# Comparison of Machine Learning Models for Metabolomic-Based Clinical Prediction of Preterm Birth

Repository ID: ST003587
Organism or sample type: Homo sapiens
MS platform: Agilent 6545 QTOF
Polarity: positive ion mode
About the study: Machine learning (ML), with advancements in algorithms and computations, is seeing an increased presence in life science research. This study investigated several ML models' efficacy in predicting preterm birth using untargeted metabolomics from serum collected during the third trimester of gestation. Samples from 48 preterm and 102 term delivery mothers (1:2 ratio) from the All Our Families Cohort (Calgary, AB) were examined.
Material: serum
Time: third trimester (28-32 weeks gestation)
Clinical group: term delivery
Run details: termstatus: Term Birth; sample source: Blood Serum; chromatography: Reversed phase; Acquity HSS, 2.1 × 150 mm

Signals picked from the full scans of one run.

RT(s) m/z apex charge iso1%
162 214.076 5.0e3 - -
162 114.091 2.9e3 - -
162 204.123 1.5e3 - -
162 90.091 4.3e3 - -
163 239.077 8.1e2 - -
163 261.059 1.2e3 - -
164 271.075 7.4e2 - -
164 303.103 2.5e3 1 10
165 170.081 1.3e3 - -
165 169.083 9.9e2 - -
165 274.127 2.7e3 1 15
165 180.101 8.7e2 - -
165 186.956 7.4e2 - -
166 186.074 1.2e3 - -
166 187.094 1.4e3 - -
166 181.094 1.2e3 - -
167 139.075 1.9e3 - -
167 193.046 8.0e2 - -
167 231.083 4.3e3 1 10
167 97.065 9.4e2 - -
167 139.006 7.4e2 - -
168 185.042 5.0e3 - -
168 205.044 3.2e3 - -
168 229.068 3.0e3 - -
168 261.120 1.1e3 - -
168 120.531 1.3e3 - -
168 68.993 4.4e3 - -
168 165.052 1.1e3 - -
168 224.127 8.4e2 - -
169 164.068 9.5e2 - -
169 89.507 5.5e3 - -
169 269.148 7.5e2 - -
170 84.959 2.7e3 - -
170 334.172 1.9e3 1 23
170 132.065 8.1e2 - -
170 216.123 3.5e3 1 11
171 132.003 5.7e3 - -
171 202.143 5.1e3 1 11
171 321.141 2.5e3 - -
171 122.964 1.4e3 - -
171 239.088 1.1e3 - -
171 299.159 1.3e3 - -
171 241.104 8.3e2 - -
171 240.084 7.3e2 - -
171 320.157 1.8e3 - -
172 245.099 3.9e3 1 10
172 218.174 1.7e3 - -
172 123.091 1.4e3 - -
172 104.008 9.9e2 - -
172 140.068 2.7e3 - -
172 233.099 1.0e3 - -
172 284.110 7.2e2 - -
173 197.078 3.3e3 - -
173 207.087 1.4e3 - -
173 224.089 1.1e3 - -
173 215.089 3.6e3 1 10
173 182.078 1.9e3 - -
173 203.088 1.1e3 - -
173 171.062 5.4e3 - -
173 167.067 4.6e3 - -
173 211.094 3.4e3 - -
173 302.146 7.5e2 - -
174 155.068 8.2e2 - -
174 201.073 4.6e3 1 10
174 152.107 1.1e3 - -
174 125.986 4.5e3 - -
174 130.065 1.2e3 - -
174 289.125 9.8e2 - -
175 226.105 1.4e3 - -
175 212.128 1.3e3 - -
175 255.083 1.5e3 - -
175 259.075 1.4e3 - -
176 222.079 1.8e3 - -
176 102.091 1.5e3 - -
176 184.169 5.2e3 1 14
177 87.028 8.6e2 - -
177 125.024 7.5e2 - -
177 117.540 1.4e3 - -
177 107.541 7.4e2 - -
178 219.053 2.1e3 - -
178 296.064 1.1e3 - -
178 233.077 1.7e3 - -
178 264.612 1.1e3 2 34
179 116.070 1.6e3 - -
179 188.031 1.3e3 - -
179 212.148 1.1e3 - -
179 156.102 7.7e2 - -
180 181.047 2.2e3 - -
180 273.093 4.6e3 1 8
180 180.063 2.8e3 - -
180 138.053 1.7e3 - -
180 228.120 1.6e3 - -
181 101.007 1.4e3 - -
181 247.012 7.9e2 - -
181 231.083 3.4e3 - -
181 245.099 3.1e3 1 11
181 147.030 2.0e3 - -
181 121.520 1.9e3 - -
181 207.023 1.6e3 - -
181 249.063 9.6e2 - -
181 178.122 8.8e2 - -
181 252.083 7.6e2 - -
181 223.106 7.5e2 - -
181 128.070 7.3e2 - -
181 102.033 8.4e2 - -
181 437.310 8.0e2 - -
181 214.142 7.6e2 - -
182 211.143 1.0e3 - -
182 289.124 1.7e3 - -
182 291.131 1.4e3 - -
182 146.117 7.3e2 - -
183 165.052 1.3e3 - -
183 110.059 9.8e2 - -
183 174.149 8.7e2 - -
184 248.148 2.0e3 1 22
184 168.063 6.2e3 1 7
184 167.067 3.4e3 - -
184 140.068 2.5e3 - -
184 170.081 2.5e3 - -
184 257.148 2.1e3 1 15
184 192.063 1.7e3 - -
184 176.073 1.6e3 - -
184 238.106 1.3e3 - -
184 212.093 1.4e3 - -
184 279.131 1.1e3 - -
185 190.047 1.1e3 - -
185 254.099 9.1e2 - -
185 95.086 7.8e2 - -
185 215.088 3.0e3 - -
185 181.071 4.2e3 - -
185 195.063 1.8e3 - -
185 279.169 9.6e2 - -
186 169.096 1.9e3 - -
186 144.101 1.3e3 - -
186 301.125 4.5e3 - -
186 239.088 2.0e3 - -
186 201.109 2.5e3 - -
186 184.094 9.7e2 - -
186 194.117 7.6e2 - -
187 199.094 3.0e3 - -
187 208.133 8.5e2 - -
188 158.002 1.8e3 - -
188 253.152 7.9e2 - -
188 172.133 6.1e3 1 11
188 189.074 1.0e3 - -
188 182.078 4.4e3 - -
188 87.028 2.2e3 - -
189 219.053 5.9e3 - -
189 107.541 1.4e3 - -
189 144.080 1.2e3 - -
189 236.044 7.5e2 - -
189 97.065 7.4e2 - -
189 224.089 2.7e3 - -
189 173.079 2.3e3 - -
189 237.655 8.5e2 - -
190 204.159 4.2e3 1 12
190 124.075 8.7e2 - -
190 280.078 8.4e2 - -
190 319.135 1.4e3 - -
190 205.044 8.7e2 - -
190 471.229 2.1e3 1 18
190 242.100 1.8e3 - -
190 329.203 1.5e3 - -
191 227.138 5.2e3 1 13
191 149.057 1.2e3 - -
191 300.133 1.0e3 - -
191 182.042 3.1e3 - -
191 156.102 2.6e3 - -
191 210.073 1.7e3 - -
191 168.099 1.5e3 - -
192 247.114 3.1e3 1 12
192 193.083 2.2e3 - -
192 258.205 8.3e2 - -
192 277.123 8.2e2 - -
192 348.188 7.3e2 - -
192 100.112 1.1e3 - -
192 185.128 4.2e3 1 9
192 379.182 1.8e3 1 20
192 126.091 7.8e2 - -
193 146.117 1.6e3 - -
193 126.055 1.4e3 - -
193 108.044 9.0e2 - -
193 199.106 5.3e3 1 10
193 231.083 3.6e3 1 11
193 267.142 7.8e2 - -
193 111.044 1.1e3 - -
193 142.086 7.9e2 - -
194 303.104 4.8e3 1 10
194 195.073 1.3e3 - -
194 190.143 3.2e3 1 10
194 334.172 7.7e2 - -
194 111.525 7.3e2 - -
195 143.070 4.4e3 - -
195 152.070 2.9e3 - -
195 214.143 2.3e3 - -
195 165.052 1.7e3 - -
195 174.052 1.3e3 - -
195 261.121 3.2e3 1 14
195 180.063 1.8e3 - -
195 283.164 1.1e3 - -
195 290.146 7.4e2 - -
196 140.143 2.6e3 1 12
196 249.063 1.8e3 - -
196 102.033 1.6e3 - -
196 198.075 1.3e3 - -
196 182.138 8.7e2 - -
196 103.075 7.3e2 - -
196 165.112 4.6e3 1 9
196 175.034 3.1e3 - -
196 153.052 1.9e3 - -
196 298.125 7.6e2 - -
196 96.520 7.3e2 - -
196 404.214 5.4e3 1 18
196 164.068 8.6e2 - -
197 105.525 1.1e3 - -
197 335.156 9.9e2 - -
197 113.059 7.5e2 - -
197 301.125 2.4e3 1 15
198 256.115 2.6e3 - -
198 273.130 2.5e3 1 18
198 276.180 5.4e3 1 11
198 250.105 1.0e3 - -
198 255.083 3.3e3 1 13
198 258.169 2.8e3 1 14
198 147.041 1.1e3 - -
198 152.107 7.6e2 - -
199 191.092 4.1e3 1 13
199 136.111 7.9e2 - -
199 306.149 1.7e3 - -
199 111.080 1.1e3 - -
200 271.114 2.8e3 1 15
200 195.073 3.9e3 - -
200 265.114 7.6e2 - -
200 191.042 7.3e2 - -
200 199.058 3.6e3 1 9
200 220.057 1.5e3 - -
200 69.017 9.2e2 - -
200 146.117 8.9e2 - -
200 331.135 8.0e2 - -
201 542.293 6.2e3 1 24
201 323.156 3.1e3 1 17
201 254.100 1.8e3 - -
201 115.075 1.3e3 - -
201 277.117 9.0e2 - -
201 381.161 8.2e2 - -
201 139.073 1.6e3 - -
201 228.123 1.1e3 - -
201 378.198 1.1e3 - -
201 124.042 1.0e3 - -
201 145.086 3.2e3 - -
201 363.131 2.3e3 1 14
201 351.151 2.2e3 1 17
201 109.064 2.2e3 - -
201 317.121 2.1e3 1 13
201 167.067 1.9e3 - -
201 57.069 1.6e3 - -
201 124.006 1.4e3 - -
201 171.062 1.4e3 - -
201 205.044 1.3e3 - -
201 242.069 1.1e3 - -
201 222.111 1.1e3 - -
201 164.061 8.2e2 - -
201 110.010 7.5e2 - -
201 99.080 7.3e2 - -
202 247.048 6.0e3 1 9
202 167.997 2.9e3 - -
202 89.530 2.0e3 - -
202 173.065 1.6e3 - -
202 103.528 1.5e3 - -
202 201.043 1.5e3 - -
202 98.975 1.1e3 - -
202 243.684 1.0e3 - -
202 391.129 8.0e2 - -
202 229.104 5.3e3 1 12
202 337.172 1.0e3 - -
202 264.038 9.2e2 - -
202 267.131 8.3e2 - -
202 260.149 5.9e3 - -
202 464.235 3.6e3 1 20
202 334.172 2.8e3 1 16
202 432.208 1.7e3 1 28
202 485.357 1.4e3 - -
203 243.182 3.9e3 - -
203 237.072 3.1e3 1 12
203 367.182 1.8e3 1 20
203 211.143 1.5e3 - -
203 202.047 1.4e3 - -
203 202.108 1.2e3 - -
203 418.193 7.7e2 - -
203 395.178 3.5e3 1 17
203 163.034 1.5e3 - -
203 184.096 1.4e3 - -
203 255.120 9.8e2 - -
203 219.073 9.0e2 - -
203 175.096 7.8e2 - -
203 538.271 7.5e2 - -
203 321.141 3.2e3 1 15
203 282.131 7.5e2 - -
204 194.079 1.6e3 - -
204 178.084 9.8e2 - -
204 298.096 9.7e2 - -
204 293.146 3.7e3 - -
204 120.080 2.0e3 - -
204 299.158 1.4e3 - -
204 189.123 1.0e3 - -
204 139.051 3.5e3 - -
204 359.166 8.6e2 - -
205 201.109 3.5e3 - -
205 323.100 1.9e3 1 18
205 256.174 1.7e3 - -
205 87.028 1.5e3 - -
205 223.143 1.2e3 - -
205 89.059 1.2e3 - -
205 294.133 9.6e2 - -
205 102.091 8.4e2 - -
205 73.064 1.5e3 - -
205 133.051 8.8e2 - -
206 219.054 2.6e3 - -
206 569.291 2.2e3 1 26
206 285.149 9.6e2 - -
206 208.028 8.3e2 - -
206 111.044 4.4e3 1 8
206 173.018 3.7e3 - -
206 208.094 1.8e3 - -
206 145.016 1.1e3 - -
206 104.517 9.0e2 - -
206 107.541 7.4e2 - -
206 167.001 4.1e3 - -
206 144.101 1.6e3 - -
206 271.078 8.6e2 - -
207 117.102 6.0e3 1 5
207 221.169 1.3e3 - -
207 693.366 4.2e3 1 29
207 247.114 1.5e3 - -
207 543.293 1.3e3 - -
207 152.081 1.2e3 - -
207 485.245 1.2e3 - -
207 346.172 9.0e2 - -
207 139.085 7.4e2 - -
207 478.250 2.6e3 - -
207 255.121 7.9e2 - -
208 243.083 5.3e3 1 11
208 275.109 4.3e3 - -
208 409.187 3.6e3 1 23
208 394.232 3.2e3 1 19
208 117.057 2.5e3 - -
208 115.054 1.8e3 - -
208 349.145 1.0e3 - -
208 390.198 3.9e3 1 18
208 130.065 3.7e3 1 12
208 195.063 2.7e3 1 13
208 287.109 2.6e3 1 17
208 160.075 1.8e3 - -
208 91.054 1.6e3 - -
208 420.208 1.3e3 1 27
208 302.146 1.3e3 - -
208 707.345 8.8e2 - -
208 480.230 8.6e2 - -
209 143.072 4.1e3 - -
209 249.060 2.3e3 - -
209 492.230 2.1e3 1 24
209 142.064 2.0e3 - -
209 289.048 1.2e3 - -
209 462.219 1.0e3 1 31
209 122.026 8.6e2 - -
209 431.225 5.3e3 - -
209 596.313 1.7e3 1 26
209 531.277 1.2e3 1 27
209 217.067 1.2e3 - -
209 432.222 1.0e3 - -
209 305.154 4.4e3 1 13
209 301.125 2.1e3 - -
209 515.282 1.9e3 1 28
210 346.180 1.7e3 - -
210 237.109 1.1e3 - -
210 317.119 5.4e3 1 12
210 219.110 4.7e3 1 11
210 372.188 4.4e3 1 25
210 200.089 3.2e3 - -
210 289.124 2.7e3 1 11
210 114.091 2.6e3 - -
210 136.073 8.1e2 - -
211 315.140 3.4e3 1 15
211 172.052 9.1e2 - -
211 269.098 6.3e3 1 12
211 332.130 1.2e3 1 20
211 185.114 8.8e2 - -
211 279.169 7.3e2 - -
212 236.128 3.0e3 1 14
212 168.063 1.4e3 - -
212 197.128 1.2e3 - -
212 259.114 2.5e3 1 13
212 237.159 2.0e3 - -
212 189.123 1.8e3 - -
212 253.154 1.1e3 - -
212 267.121 8.9e2 - -
212 213.073 2.8e3 1 11
212 173.107 2.1e3 1 18
212 115.075 1.6e3 - -
212 102.091 1.6e3 - -
